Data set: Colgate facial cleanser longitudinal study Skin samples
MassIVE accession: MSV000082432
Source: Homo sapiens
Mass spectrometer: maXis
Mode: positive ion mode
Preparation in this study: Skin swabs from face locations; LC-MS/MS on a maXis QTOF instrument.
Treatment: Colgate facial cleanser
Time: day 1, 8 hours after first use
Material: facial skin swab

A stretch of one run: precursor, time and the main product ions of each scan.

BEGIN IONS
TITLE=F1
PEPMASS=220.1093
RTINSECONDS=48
220.1105 77
201.0142 10
183.1271 5
177.1293 23
176.1194 100
175.0910 16
173.0876 10
157.9875 10
129.1060 7
94.0632 28
END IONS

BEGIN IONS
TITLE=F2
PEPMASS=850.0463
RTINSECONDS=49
850.0482 36
809.0013 9
807.9974 100
675.9799 16
655.9870 8
578.1375 5
569.6201 5
563.9562 4
523.9692 7
478.8955 4
431.9431 8
367.9710 5
319.9291 10
299.9275 8
END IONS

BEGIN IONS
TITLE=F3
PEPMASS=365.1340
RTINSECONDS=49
365.1310 100
305.1323 16
301.1439 23
286.0608 16
281.1235 15
272.9426 25
246.9691 16
237.0718 15
229.1685 16
225.1109 15
217.1538 15
188.0686 16
122.0871 33
95.0835 17
END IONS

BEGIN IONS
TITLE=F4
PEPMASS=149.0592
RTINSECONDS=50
149.0616 100
138.9937 9
END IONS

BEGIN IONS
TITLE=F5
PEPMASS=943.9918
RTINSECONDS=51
943.9948 100
761.0362 6
676.7575 6
657.9892 4
627.1567 6
600.8090 6
585.8199 7
463.9648 4
449.8887 12
420.9474 5
386.9286 4
308.0761 4
283.1530 6
256.9959 5
END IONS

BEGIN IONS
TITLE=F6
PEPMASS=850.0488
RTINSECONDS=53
850.0479 37
810.0163 4
808.9969 22
808.0007 100
675.9717 10
655.9686 4
636.9646 3
583.9839 4
564.9739 4
543.9561 4
299.9230 5
233.0723 4
227.9274 3
139.0379 3
END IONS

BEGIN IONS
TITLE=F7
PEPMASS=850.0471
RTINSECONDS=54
850.0456 36
808.9953 20
808.0043 100
675.9861 16
563.9607 5
543.9644 12
484.9436 7
441.9968 5
411.9440 5
359.9478 7
299.9288 6
268.0009 6
256.9634 5
227.9234 11
END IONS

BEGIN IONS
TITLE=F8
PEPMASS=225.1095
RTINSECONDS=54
225.1084 100
208.1358 23
189.1660 18
166.0503 11
165.1236 17
159.9696 10
139.1084 20
115.0730 17
109.0675 17
END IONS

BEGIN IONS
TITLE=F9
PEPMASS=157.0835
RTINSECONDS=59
157.0824 100
141.0908 24
106.9927 21
END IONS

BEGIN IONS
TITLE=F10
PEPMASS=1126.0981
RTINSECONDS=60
923.0097 4
921.9996 25
675.0312 2
671.0040 2
633.1599 2
412.8076 3
207.0645 2
206.0979 11
205.0960 100
202.0905 3
189.0705 6
188.0685 57
160.0780 3
159.0971 4
END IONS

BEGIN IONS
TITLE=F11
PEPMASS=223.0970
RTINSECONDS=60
205.1595 51
205.1099 35
187.0901 49
182.9837 33
182.9243 60
177.1038 80
167.0969 34
166.0898 77
165.1310 66
159.9687 100
156.0745 49
120.0870 59
119.0509 49
END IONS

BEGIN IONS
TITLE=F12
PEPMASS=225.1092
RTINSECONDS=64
225.1127 100
209.1882 11
209.1053 17
207.1435 16
206.1038 13
183.9689 13
165.0844 11
160.9669 12
151.1167 15
142.8735 13
129.1190 9
111.1133 13
97.9750 21
83.0856 17
END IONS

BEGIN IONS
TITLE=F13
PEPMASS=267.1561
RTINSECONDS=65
267.1541 100
261.0769 9
251.2355 8
249.0760 11
244.9210 5
223.1382 8
209.1091 8
193.1215 12
167.1012 14
161.0805 9
155.1429 10
131.0684 12
110.0793 15
109.1050 31
END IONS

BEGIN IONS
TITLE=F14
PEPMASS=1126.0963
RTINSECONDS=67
923.0068 5
922.0070 20
789.9960 2
206.0994 13
205.0966 100
189.0740 7
188.0701 26
END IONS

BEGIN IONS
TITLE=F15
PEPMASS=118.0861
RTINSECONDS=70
118.1337 14
118.0864 100
118.0650 29
END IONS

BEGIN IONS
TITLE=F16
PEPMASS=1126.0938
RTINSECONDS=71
923.0574 2
923.0070 7
922.0051 25
206.0995 9
205.0972 100
189.0730 7
188.0703 31
END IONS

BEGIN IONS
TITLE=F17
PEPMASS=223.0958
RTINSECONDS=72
209.0481 62
206.1179 25
198.9610 68
183.9696 42
178.1360 55
166.0824 79
165.0957 50
152.9046 38
135.1147 93
113.9629 78
95.0518 100
END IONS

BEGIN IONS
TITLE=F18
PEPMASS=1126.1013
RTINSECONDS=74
923.0405 7
922.9988 6
922.0079 25
790.0043 5
501.1764 2
227.0727 2
207.1042 3
206.1000 16
205.0961 100
189.0749 9
188.0710 60
132.0818 3
END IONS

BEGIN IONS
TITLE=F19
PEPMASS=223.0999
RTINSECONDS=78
223.0967 100
205.0789 24
195.0031 13
177.1035 20
176.1458 26
167.0803 9
166.0824 30
120.0808 41
END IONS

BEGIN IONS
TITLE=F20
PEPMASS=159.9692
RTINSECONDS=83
132.0943 97
119.0512 100
97.9698 20
END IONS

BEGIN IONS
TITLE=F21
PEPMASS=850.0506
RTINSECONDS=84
850.0497 37
809.0082 19
808.0028 100
675.9772 14
637.9709 6
543.9517 5
523.9590 6
519.9662 5
339.9446 5
299.9244 9
236.9563 6
227.9299 9
221.9590 5
167.0736 5
END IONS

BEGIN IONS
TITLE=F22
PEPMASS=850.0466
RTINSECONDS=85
850.0519 58
808.9989 15
808.0038 100
693.9991 7
676.9788 6
675.9846 12
543.9633 11
451.9562 16
376.8629 6
359.9478 10
299.9264 10
271.9351 7
243.9500 7
236.9597 8
END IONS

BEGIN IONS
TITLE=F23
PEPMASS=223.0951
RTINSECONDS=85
223.0964 100
204.1378 6
189.1251 16
189.0507 20
159.9645 18
157.9757 17
141.9551 16
117.0912 20
97.9698 19
END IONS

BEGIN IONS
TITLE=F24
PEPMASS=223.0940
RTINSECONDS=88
223.0918 100
178.0836 13
171.0644 22
168.9943 10
165.0979 22
151.0392 13
148.1100 17
137.0598 15
109.1018 18
84.0889 13
END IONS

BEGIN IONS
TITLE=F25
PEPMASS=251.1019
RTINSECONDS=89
251.1036 100
245.1098 8
235.1024 14
209.0869 11
193.0898 10
121.1022 10
END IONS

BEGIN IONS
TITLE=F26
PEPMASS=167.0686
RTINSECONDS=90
167.0696 100
120.0811 24
END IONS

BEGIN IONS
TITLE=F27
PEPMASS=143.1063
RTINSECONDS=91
143.1045 100
125.0975 61
116.9701 9
107.0865 9
97.1034 10
END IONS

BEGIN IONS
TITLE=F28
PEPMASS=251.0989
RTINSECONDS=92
251.0970 100
245.1086 40
235.2058 24
222.1880 26
184.0997 14
181.0573 21
173.0449 16
165.9508 21
154.9014 23
151.0699 23
115.9649 22
105.0292 17
END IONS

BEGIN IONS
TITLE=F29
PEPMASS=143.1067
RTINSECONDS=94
143.1063 100
125.0974 35
97.1027 29
END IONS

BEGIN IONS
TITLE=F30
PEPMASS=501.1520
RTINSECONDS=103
501.1563 100
361.1489 12
313.1817 13
283.1483 11
267.1550 11
258.1750 11
257.2438 11
243.1189 13
239.2300 12
225.1068 19
217.0692 14
211.9969 15
208.0383 13
123.0420 13
END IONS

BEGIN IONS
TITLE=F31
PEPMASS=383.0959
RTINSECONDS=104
383.0940 100
369.9851 14
365.1957 18
361.1535 23
359.2207 15
346.1457 23
343.2035 14
331.2092 14
313.2001 22
297.1961 16
253.1255 15
225.1092 14
199.1463 18
145.0539 23
END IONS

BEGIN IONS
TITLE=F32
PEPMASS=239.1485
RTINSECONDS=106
239.1447 100
223.1693 16
223.1189 16
182.0923 23
181.0914 19
149.1331 14
137.1286 15
133.0884 6
127.1161 20
END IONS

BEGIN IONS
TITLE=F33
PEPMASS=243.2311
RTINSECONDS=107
243.2275 100
241.2184 12
225.2185 14
206.2022 15
205.1860 21
202.9912 18
172.1357 12
165.0945 14
153.0493 15
137.0993 16
136.0740 17
109.0963 10
97.0601 17
86.0974 11
END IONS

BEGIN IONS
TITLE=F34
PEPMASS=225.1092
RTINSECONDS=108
225.1073 100
208.1381 7
207.1441 9
207.1104 8
207.0427 13
200.9689 6
183.0704 14
177.9761 12
166.0844 9
153.1311 11
147.1143 7
135.0816 11
97.9663 11
81.0660 8
END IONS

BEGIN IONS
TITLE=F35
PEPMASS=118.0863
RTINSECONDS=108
118.0838 100
94.0322 10
END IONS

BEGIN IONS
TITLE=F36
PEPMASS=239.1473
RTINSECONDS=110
239.1512 100
221.0858 26
220.2133 17
199.9897 23
198.1577 23
195.1270 33
178.0840 9
163.0730 13
151.0997 30
147.0965 7
133.0853 100
105.0320 17
95.0576 25
90.0601 25
END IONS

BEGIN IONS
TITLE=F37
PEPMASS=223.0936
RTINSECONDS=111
223.0975 100
206.0295 17
205.1196 27
187.9703 6
178.0857 10
159.9720 29
153.0859 17
139.0758 29
128.0728 19
125.1286 25
119.0945 19
113.9643 24
END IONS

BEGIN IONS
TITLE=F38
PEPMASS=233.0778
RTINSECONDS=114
229.9924 34
210.9808 100
161.0563 59
157.0682 73
END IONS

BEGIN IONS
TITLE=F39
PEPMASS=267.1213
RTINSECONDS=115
267.1252 100
249.1522 17
233.2222 16
231.1340 16
209.0778 48
182.0413 15
173.0958 15
172.0948 23
170.0681 21
167.1482 17
166.0796 18
143.1449 15
108.0372 21
99.0799 18
END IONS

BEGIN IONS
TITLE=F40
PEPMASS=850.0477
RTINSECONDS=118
850.0565 32
809.0007 16
808.0009 100
676.9483 5
675.9883 8
563.9617 6
427.0717 5
426.1689 5
319.9295 4
299.9295 7
245.9342 5
236.9593 5
195.0715 8
187.9371 4
END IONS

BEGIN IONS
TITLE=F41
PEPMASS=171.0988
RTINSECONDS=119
171.0988 100
124.0856 19
END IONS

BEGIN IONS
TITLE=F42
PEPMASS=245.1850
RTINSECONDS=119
245.1886 91
243.2326 28
227.1335 23
226.0976 21
211.1305 78
209.1554 33
209.1218 24
200.1240 100
183.1049 27
169.0980 22
153.0905 34
151.1175 32
132.0288 59
86.0955 38
END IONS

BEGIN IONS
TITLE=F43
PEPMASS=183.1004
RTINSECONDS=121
183.0996 100
170.0625 7
165.0922 7
159.9662 19
155.0933 7
146.9400 9
141.9590 14
125.0585 12
123.0434 7
113.9626 8
97.9680 13
97.0646 10
95.0870 10
93.0730 10
END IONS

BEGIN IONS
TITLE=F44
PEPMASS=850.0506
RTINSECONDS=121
850.0394 18
810.0064 7
809.0028 20
808.0024 100
675.9763 22
655.9749 9
523.9439 12
451.9495 8
425.1369 8
299.9265 7
271.0942 6
267.9876 7
185.9452 7
167.9366 7
END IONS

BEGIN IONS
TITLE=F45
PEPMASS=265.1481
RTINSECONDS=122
235.1339 64
232.1398 56
229.1248 65
202.1039 53
189.0996 82
188.0708 50
176.1115 59
175.0757 53
163.0751 53
158.1206 51
144.1082 56
139.0537 58
120.0802 100
111.0458 55
END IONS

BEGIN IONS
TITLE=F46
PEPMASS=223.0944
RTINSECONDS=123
223.0974 100
205.0913 12
182.0843 6
177.0535 9
162.1306 8
162.0656 11
158.9847 6
130.0973 6
100.0353 3
END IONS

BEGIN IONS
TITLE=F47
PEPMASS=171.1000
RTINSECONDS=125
171.0977 100
165.9771 5
97.0970 12
END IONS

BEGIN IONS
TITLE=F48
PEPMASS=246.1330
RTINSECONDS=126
246.1364 67
211.1307 58
204.0595 30
200.1252 58
188.1241 28
167.0719 26
153.0901 46
133.0322 34
132.0986 47
132.0263 63
102.0599 34
99.0486 30
87.1075 28
86.0983 100
END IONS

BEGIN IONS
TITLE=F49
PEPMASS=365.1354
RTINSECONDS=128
365.1395 100
363.1600 74
328.1651 17
321.1248 23
313.0695 14
291.1190 11
243.0973 11
185.0788 14
179.0651 12
176.0473 15
169.0574 11
167.0724 74
166.0505 11
115.0701 11
END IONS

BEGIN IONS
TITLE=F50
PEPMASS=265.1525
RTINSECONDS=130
265.1504 100
260.0085 15
249.1185 19
247.0896 19
243.0070 10
234.1392 22
205.0844 41
183.0840 11
180.0881 16
166.0892 12
137.0926 11
120.0814 12
113.0663 17
86.0982 22
END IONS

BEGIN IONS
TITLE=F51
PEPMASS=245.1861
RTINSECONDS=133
242.1927 25
229.1397 45
211.1357 25
211.1015 29
201.0660 24
198.1323 24
197.1052 22
140.0861 25
133.1054 34
132.1044 22
99.0434 20
95.0495 36
86.0965 100
END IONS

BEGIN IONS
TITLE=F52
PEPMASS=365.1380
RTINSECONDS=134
365.1343 100
363.2075 9
363.1581 85
271.0414 8
249.1236 8
225.0822 9
221.1337 8
205.0996 9
205.0474 11
203.1268 9
184.0837 9
167.0688 41
166.1211 13
106.0541 11
END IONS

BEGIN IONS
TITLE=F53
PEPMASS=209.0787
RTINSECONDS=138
209.0780 100
189.1292 9
166.0581 4
158.0497 13
151.0595 16
139.0394 12
136.1211 10
119.0834 9
119.0504 6
99.0467 13
97.9907 10
END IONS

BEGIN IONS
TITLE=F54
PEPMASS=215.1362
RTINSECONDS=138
215.1369 100
200.1045 6
197.0790 12
173.0520 10
170.0925 11
155.1124 22
150.1013 11
139.1141 13
111.0520 9
95.0873 17
END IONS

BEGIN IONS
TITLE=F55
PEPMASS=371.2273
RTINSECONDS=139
369.1853 29
353.1468 34
279.0545 32
269.1784 36
259.0795 34
227.1038 30
199.1057 30
185.9037 28
177.1148 43
163.1037 28
133.0887 100
127.1056 38
89.0574 28
86.0953 28
END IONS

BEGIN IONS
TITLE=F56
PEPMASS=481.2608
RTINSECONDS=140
481.2615 100
479.2226 6
478.7349 5
315.1216 4
281.1311 8
266.0871 4
263.0927 5
251.1192 5
236.1078 5
185.0818 5
177.0827 4
176.1092 4
163.0711 4
137.0567 4
END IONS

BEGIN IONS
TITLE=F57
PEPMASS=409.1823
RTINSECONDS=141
409.1811 100
407.3403 4
407.1855 25
389.1633 4
389.1378 4
373.1721 4
362.1629 5
351.1924 4
349.1790 4
319.1566 5
265.1374 4
239.0842 4
229.1126 5
177.1132 6
END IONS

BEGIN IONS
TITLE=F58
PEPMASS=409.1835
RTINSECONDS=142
409.1831 100
407.1870 89
391.1952 6
391.1551 5
337.1676 6
271.1229 7
258.1054 6
250.0695 6
243.0267 8
232.1597 6
230.0560 7
208.0912 6
167.0717 6
161.0957 6
END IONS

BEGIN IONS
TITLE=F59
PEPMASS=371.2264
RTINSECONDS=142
371.2267 100
369.1912 48
369.1390 22
335.1896 12
327.2061 14
318.1708 14
309.1537 16
239.1547 20
221.1379 13
177.1126 80
139.0526 15
133.0894 12
101.0626 16
89.0568 13
END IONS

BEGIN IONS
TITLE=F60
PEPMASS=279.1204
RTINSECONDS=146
279.1201 100
263.1242 18
262.1368 25
255.1242 22
243.1249 28
238.1093 19
202.0543 17
187.0970 18
180.9973 24
163.0702 19
141.0959 23
120.0806 39
115.0796 19
86.0928 40
END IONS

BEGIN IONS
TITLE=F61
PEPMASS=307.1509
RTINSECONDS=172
307.1498 100
305.1189 13
289.1477 19
253.1551 8
251.1601 7
245.1362 7
243.1494 9
223.1336 8
207.1670 7
181.0497 8
162.0520 6
157.0826 9
116.0671 7
93.0699 6
END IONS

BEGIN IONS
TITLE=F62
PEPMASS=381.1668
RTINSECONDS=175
381.1679 72
379.1765 26
365.1927 10
364.1563 10
363.1861 20
363.1524 100
345.1386 38
324.2007 9
256.1387 10
176.1091 11
161.0947 9
121.0475 9
120.0792 8
76.0342 13
END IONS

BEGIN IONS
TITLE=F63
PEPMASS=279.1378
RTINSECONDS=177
261.0738 57
251.1109 82
237.0944 100
232.1165 64
191.0914 74
175.1130 63
163.1172 66
159.1104 53
137.0508 64
135.0869 86
128.0757 64
128.0612 70
115.0572 67
107.0511 88
END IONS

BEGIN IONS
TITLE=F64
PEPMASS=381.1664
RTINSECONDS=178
381.1658 100
379.1998 5
379.1734 8
364.1577 5
363.1558 39
345.1393 25
327.1288 6
303.1260 5
275.1569 7
237.0257 5
229.0457 5
163.0687 6
125.0911 4
120.0824 5
END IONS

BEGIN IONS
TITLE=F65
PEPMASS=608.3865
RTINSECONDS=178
608.3790 50
606.2851 13
605.3364 22
365.1950 35
365.1371 20
363.1374 11
325.2063 11
309.1400 13
268.1573 11
267.1569 100
235.1138 13
177.1125 31
133.0869 22
103.0391 10
END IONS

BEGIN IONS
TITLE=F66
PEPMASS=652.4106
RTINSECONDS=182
652.4199 90
636.3846 54
367.2182 47
352.1880 55
351.1925 63
337.1050 82
311.1286 58
307.1570 62
265.1068 100
178.1224 36
167.0619 38
163.1002 36
103.0373 38
89.0557 36
END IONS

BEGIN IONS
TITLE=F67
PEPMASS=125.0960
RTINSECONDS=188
125.0968 100
84.9565 11
END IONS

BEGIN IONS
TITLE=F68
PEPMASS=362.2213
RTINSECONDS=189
360.1979 32
345.2126 37
327.2206 41
326.2325 93
325.2069 38
294.1867 45
280.2237 33
269.2153 31
221.1411 59
195.1230 49
177.1114 100
167.0687 36
162.1006 32
95.0882 31
END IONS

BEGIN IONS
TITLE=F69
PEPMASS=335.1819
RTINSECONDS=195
335.1833 100
319.1105 9
317.1681 12
315.2510 10
300.1977 13
278.1436 9
236.9948 10
236.1207 11
233.0734 12
171.1073 12
170.0621 12
145.0823 24
132.0667 8
128.9774 9
END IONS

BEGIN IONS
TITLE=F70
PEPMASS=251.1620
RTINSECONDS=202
251.1607 100
209.1470 5
207.9995 5
188.0790 5
187.1119 7
183.0998 6
182.1260 4
165.0735 7
137.0959 4
136.0383 5
135.1171 6
124.0812 4
123.1158 4
123.0859 5
END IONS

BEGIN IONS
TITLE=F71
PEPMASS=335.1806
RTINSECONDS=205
335.1828 100
333.2019 8
333.1696 10
316.2293 5
286.1029 6
200.1031 5
189.1081 6
181.0465 5
176.0707 5
150.0649 7
139.0529 5
117.0554 5
113.0561 5
97.9957 7
END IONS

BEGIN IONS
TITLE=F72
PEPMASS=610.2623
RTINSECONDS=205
454.2350 13
446.1856 28
445.1884 100
409.1624 20
368.2085 12
351.2136 16
323.1457 12
296.1545 11
293.1385 38
247.1318 28
233.0678 11
184.0733 13
181.0536 12
123.0804 14
END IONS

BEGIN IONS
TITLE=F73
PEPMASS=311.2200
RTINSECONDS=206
309.1702 81
294.2105 98
293.2134 100
275.2068 43
275.1649 46
257.1899 39
227.0373 36
225.1091 35
221.1575 41
220.1069 50
219.1790 67
193.1223 35
189.1310 53
128.0771 34
END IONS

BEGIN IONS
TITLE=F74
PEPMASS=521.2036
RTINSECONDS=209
519.2829 15
519.2632 13
518.2192 10
358.1435 10
343.0991 30
316.1997 10
227.1581 12
225.0744 12
210.9913 10
181.0479 100
167.1115 13
163.1101 10
155.0691 11
129.0869 10
END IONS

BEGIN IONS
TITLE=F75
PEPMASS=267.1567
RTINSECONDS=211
267.1540 100
249.1425 6
249.1090 7
232.1342 6
212.1076 6
207.1409 14
205.1329 7
185.1204 7
181.0515 7
176.0818 6
167.1060 6
162.0713 7
159.0674 7
99.0465 6
END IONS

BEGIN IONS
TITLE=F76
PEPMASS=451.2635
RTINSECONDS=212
451.2659 100
449.2473 11
433.1996 6
393.2184 8
363.2080 8
251.1215 9
215.1335 7
215.0673 7
196.1088 7
165.0938 6
139.0453 7
137.0649 6
125.1013 6
110.0717 6
END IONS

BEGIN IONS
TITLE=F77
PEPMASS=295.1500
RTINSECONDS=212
293.2104 96
293.1740 79
276.2149 50
209.0792 53
201.1197 52
197.1143 82
195.1492 57
189.1242 72
171.1207 68
167.1089 50
167.0683 50
135.1039 58
97.0638 93
93.0671 100
END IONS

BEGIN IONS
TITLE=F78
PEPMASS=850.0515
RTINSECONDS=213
809.0273 19
808.9882 13
808.0010 100
675.9749 12
583.9952 9
563.9596 9
523.2697 8
407.1954 10
355.1233 8
323.1873 9
247.1406 8
173.0984 8
121.0298 9
105.0714 11
END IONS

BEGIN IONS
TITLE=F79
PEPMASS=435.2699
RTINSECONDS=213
435.2762 100
433.2610 35
417.2690 51
298.1648 19
298.0997 19
251.1221 19
249.1358 23
183.1028 20
181.1242 17
181.0474 29
168.0740 18
163.0261 18
149.0658 22
148.0682 17
END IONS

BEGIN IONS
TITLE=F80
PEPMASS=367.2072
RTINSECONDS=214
367.2039 81
365.1931 100
365.1302 39
307.1433 14
276.1780 11
225.1062 12
207.1324 11
205.0936 11
183.0947 12
175.1222 10
121.1010 11
111.0394 12
109.1032 12
101.0634 11
END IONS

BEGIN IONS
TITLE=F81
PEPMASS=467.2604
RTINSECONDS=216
467.2593 100
465.2464 81
347.2123 12
307.1575 16
293.2073 10
285.1379 10
279.1622 19
261.1432 12
253.1234 11
251.1219 12
245.1986 12
203.0121 10
167.0698 11
165.0879 20
END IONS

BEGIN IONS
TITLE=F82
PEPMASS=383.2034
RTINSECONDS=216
383.2046 100
381.2225 23
381.1880 22
365.2279 11
365.1960 26
346.2356 14
303.0852 11
301.0485 14
232.1725 11
225.0971 19
167.0709 10
147.0415 11
125.0931 10
123.0397 29
END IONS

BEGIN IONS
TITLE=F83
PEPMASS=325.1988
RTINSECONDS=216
325.2022 100
323.1778 15
309.2019 15
307.2120 16
285.2776 16
280.2040 22
233.1594 19
190.1296 14
181.0520 22
179.1053 26
169.0169 15
165.0905 15
121.0990 14
111.0807 16
END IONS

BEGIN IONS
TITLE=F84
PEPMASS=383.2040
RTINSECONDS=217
383.2003 100
381.2233 30
381.1784 25
365.2320 18
365.1875 16
311.1841 10
293.1302 10
228.1006 10
207.0981 11
203.1095 9
183.0982 10
181.1285 10
123.0396 24
101.0603 13
END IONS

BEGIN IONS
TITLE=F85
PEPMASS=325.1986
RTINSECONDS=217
325.1949 100
307.1967 55
306.1716 49
289.1797 42
249.1488 35
233.1482 59
200.1310 30
184.1015 31
182.0979 31
168.1222 33
167.1118 30
165.0538 33
101.0598 33
99.0450 43
END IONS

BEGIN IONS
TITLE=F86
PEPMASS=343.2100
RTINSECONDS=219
343.2136 79
341.2021 59
325.1502 77
309.1709 59
266.0869 50
248.0864 50
207.1410 74
181.0508 95
179.1514 52
177.0893 65
175.1034 46
164.0787 46
163.0727 100
137.0671 58
END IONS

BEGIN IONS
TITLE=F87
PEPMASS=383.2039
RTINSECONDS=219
383.2028 100
381.2203 26
381.1842 22
365.2336 11
364.1817 12
311.1473 16
273.1844 11
273.1505 11
189.1116 14
151.0758 10
124.0441 13
123.0414 25
105.0714 11
99.0407 11
END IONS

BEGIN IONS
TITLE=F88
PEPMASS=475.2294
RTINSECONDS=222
473.2601 14
457.2289 19
421.2661 21
353.0890 13
277.1920 15
269.1326 22
249.1062 100
247.1330 15
216.1442 16
209.0640 14
197.1108 14
174.1143 15
153.1276 15
121.1009 15
END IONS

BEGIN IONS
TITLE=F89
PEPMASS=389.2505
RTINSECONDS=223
389.2465 100
369.1375 4
357.1373 4
337.1064 7
319.0921 8
291.1029 4
278.1010 6
231.0664 4
222.1219 4
201.1241 4
195.0723 4
184.0681 4
167.0698 6
165.0910 5
END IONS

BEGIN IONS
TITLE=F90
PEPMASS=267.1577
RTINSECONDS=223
267.1572 100
265.1436 27
251.1671 41
249.1841 22
217.1312 21
195.1293 15
191.1703 15
167.1062 19
163.1423 16
151.1180 16
129.0586 20
117.0715 19
113.0950 17
99.0436 19
END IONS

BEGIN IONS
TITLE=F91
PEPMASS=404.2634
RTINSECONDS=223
309.1732 54
292.0418 40
263.1719 31
251.1307 34
251.0959 43
249.0729 60
218.1431 31
201.0799 32
183.0957 52
143.1055 30
127.1141 34
118.0512 100
113.0628 33
87.0459 34
END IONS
